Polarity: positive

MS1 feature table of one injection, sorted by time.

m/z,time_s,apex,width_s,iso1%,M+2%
660.149,342,2.7e1,5,-,-
741.197,342,4.1e1,4,-,-
141.956,342,3.6e1,8,-,-
186.954,343,3.6e1,4,-,-
774.252,343,5.4e1,3,-,-
285.161,343,4.4e1,4,-,-
331.075,343,2.5e1,4,-,-
772.201,345,6.3e1,3,-,-
213.144,347,8.9e1,3,-,-
330.065,348,5.0e1,5,-,-
759.187,350,6.0e1,3,-,-
468.223,350,5.4e1,3,-,-
407.155,350,2.9e1,3,-,-
219.093,351,5.3e1,5,-,-
141.954,351,4.6e1,9,-,-
169.973,353,2.2e1,2,-,-
329.968,354,6.1e1,4,-,-
121.025,354,3.9e1,5,-,-
139.034,355,8.8e1,4,-,-
237.953,355,6.7e1,5,-,-
832.238,355,1.9e1,4,-,-
232.971,355,1.9e1,3,-,-
689.191,356,4.5e1,5,57,-
515.227,356,4.2e1,3,-,-
311.115,356,4.3e1,4,-,-
527.141,356,3.3e1,3,-,-
311.122,357,3.9e1,7,-,-
801.202,357,2.4e1,8,-,-
110.016,358,1.8e1,6,-,-
141.959,360,3.6e1,5,-,-
111.981,360,2.3e1,12,-,-
112.013,360,2.9e1,14,-,-
469.099,362,6.6e1,4,-,-
808.315,363,1.8e1,6,-,-
113.964,363,6.3e1,7,-,-
775.187,364,7.4e1,5,-,-
557.149,364,2.2e1,4,-,-
719.201,364,2.0e1,5,-,-
827.246,365,6.2e1,5,-,-
331.073,365,4.7e1,3,24,-
141.954,366,4.5e1,4,-,-
570.319,367,2.5e1,5,-,-
111.980,367,2.2e1,12,-,-
115.962,367,1.9e1,6,-,-
110.017,367,1.8e1,14,-,-
629.118,367,4.5e1,4,-,-
829.273,367,3.0e1,6,-,-
509.135,367,2.2e1,4,-,-
393.075,368,5.7e1,4,-,-
691.201,369,4.4e1,5,-,-
797.234,370,2.8e1,5,-,-
186.954,372,4.2e1,25,-,-
823.329,373,6.8e1,5,-,-
801.207,373,3.4e1,6,36,-
128.952,374,5.3e1,8,-,-
115.963,374,2.0e1,3,-,-
186.950,375,4.8e1,4,-,-
169.972,375,2.0e1,3,-,-
141.958,376,4.8e1,24,-,-
141.954,377,4.2e1,12,-,-
110.014,377,2.5e1,6,-,-
479.120,377,1.9e1,3,-,-
179.137,379,7.5e1,4,-,-
527.123,379,2.0e1,4,-,-
161.127,379,5.3e1,4,-,-
482.306,379,4.5e1,3,-,-
714.272,379,4.1e1,4,-,-
257.218,380,3.2e1,5,-,-
612.153,380,1.8e1,4,-,-
515.113,381,2.7e1,3,-,-
669.164,382,7.0e1,4,-,-
447.210,382,6.9e1,4,-,-
478.135,383,4.3e1,4,-,-
879.138,383,2.3e1,3,-,-
804.189,383,1.9e1,5,-,-
677.238,383,1.9e1,5,-,-
1579.405,384,7.6e1,3,81,-
281.216,384,6.0e1,5,-,-
575.176,384,2.3e1,4,-,-
560.169,384,2.2e1,4,-,-
778.206,384,6.8e1,4,66,-
556.137,384,6.5e1,4,-,-
255.206,384,6.3e1,5,-,-
811.265,384,3.7e1,3,-,-
824.274,384,3.7e1,5,-,-
417.065,384,3.0e1,3,-,-
833.151,384,2.1e1,5,-,-
778.220,385,6.5e1,5,69,-
177.121,387,2.1e1,3,-,-
269.125,388,2.2e1,5,-,-
128.949,391,6.8e1,50,-,-
186.956,393,4.2e1,6,-,-
154.985,394,1.8e1,5,-,-
145.930,395,2.0e1,4,-,-
800.266,396,3.9e1,6,-,-
112.953,396,1.9e1,6,-,-
769.339,397,3.1e1,4,-,-
567.292,397,3.9e1,4,-,-
764.387,397,3.2e1,5,-,-
271.201,397,3.2e1,6,-,-
550.302,397,3.1e1,5,-,-
186.951,398,4.5e1,6,-,-
301.250,398,3.3e1,3,27,-
115.964,401,2.5e1,16,-,-
141.957,402,5.3e1,6,-,-
128.948,403,7.2e1,60,-,-
111.980,405,3.2e1,28,-,-
141.959,405,5.0e1,5,-,-
110.013,406,1.9e1,2,-,-
821.222,406,3.5e1,3,-,-
112.013,407,3.6e1,43,-,-
100.504,407,1.8e1,17,-,-
112.011,410,3.9e1,3,-,-
112.953,412,1.9e1,12,-,-
169.973,414,2.1e1,4,-,-
112.014,416,3.4e1,7,-,-
112.956,416,1.8e1,17,-,-
100.506,417,2.1e1,3,-,-
141.957,417,5.0e1,8,-,-
315.222,419,2.2e1,4,-,-
110.016,419,2.4e1,20,-,-
557.153,420,6.3e1,7,-,-
631.125,420,1.8e1,4,-,-
130.963,421,7.2e1,101,-,-
141.954,421,5.3e1,4,-,-
600.289,421,4.5e1,6,-,-
652.190,421,2.1e1,5,-,-
497.127,421,7.2e1,5,-,-
558.160,421,1.9e1,6,-,-
186.953,422,5.5e1,12,-,-
115.964,422,2.0e1,9,-,-
141.958,423,4.7e1,5,-,-
601.306,423,2.7e1,6,-,-
145.925,423,1.8e1,5,-,-
330.066,423,4.1e1,6,-,-
714.043,425,5.6e1,4,-,-
429.989,425,3.1e1,4,-,-
715.072,425,2.3e1,5,-,-
143.956,425,1.9e1,9,-,-
145.929,426,2.6e1,5,-,-
100.508,426,2.0e1,17,-,-
301.063,428,4.6e1,3,-,-
505.336,429,7.5e1,4,-,-
159.113,429,6.3e1,6,-,-
177.120,429,5.8e1,5,16,-
681.398,429,5.7e1,3,30,-
387.140,429,5.0e1,3,-,-
133.097,429,3.7e1,6,-,-
585.398,429,3.2e1,3,-,-
732.324,429,3.0e1,4,-,-
475.329,429,1.8e1,5,-,-
360.266,429,6.5e1,7,-,-
367.175,429,5.6e1,6,-,-
708.359,429,5.2e1,4,-,-
346.251,429,5.0e1,4,-,-
135.113,429,4.1e1,6,-,-
621.424,429,3.9e1,2,-,-
267.058,429,3.7e1,7,-,-
594.256,429,3.4e1,3,-,-
515.148,429,2.7e1,3,-,-
328.238,429,2.0e1,4,-,-
424.139,429,1.9e1,3,-,-
107.085,429,1.8e1,3,-,-
213.144,430,6.5e1,4,-,-
307.082,430,6.0e1,4,-,-
167.142,430,2.6e1,4,-,-
258.187,431,2.2e1,3,-,-
497.137,431,5.4e1,6,-,-
557.147,432,6.3e1,5,37,-
598.305,432,4.4e1,4,-,-
297.214,433,3.8e1,4,-,-
154.985,435,2.0e1,4,-,-
331.079,435,3.9e1,6,-,-
675.210,435,2.2e1,5,-,-
110.014,436,2.2e1,8,-,-
186.954,436,5.1e1,10,-,-
549.124,437,2.7e1,5,-,-
331.071,438,2.7e1,5,-,-
100.505,439,2.1e1,23,-,-
169.976,442,1.9e1,5,-,-
141.956,442,5.8e1,13,-,-
110.017,443,2.7e1,6,-,-
231.047,443,2.4e1,4,-,-
396.211,444,3.8e1,5,-,-
141.954,445,4.3e1,6,-,-
401.164,446,4.6e1,4,-,-
139.984,446,1.7e1,6,-,-
269.172,446,2.3e1,4,-,-
115.964,448,2.4e1,9,-,-
112.013,449,4.1e1,23,-,-
169.974,449,1.9e1,5,-,-
238.065,450,4.6e1,4,-,-
111.980,450,2.3e1,13,-,-
123.112,450,1.8e1,4,-,-
147.112,451,8.4e1,6,16,-
323.072,451,6.5e1,4,-,-
283.059,451,3.7e1,3,-,-
285.059,451,3.9e1,4,-,-
251.127,451,3.7e1,5,-,-
115.958,452,2.7e1,6,-,-
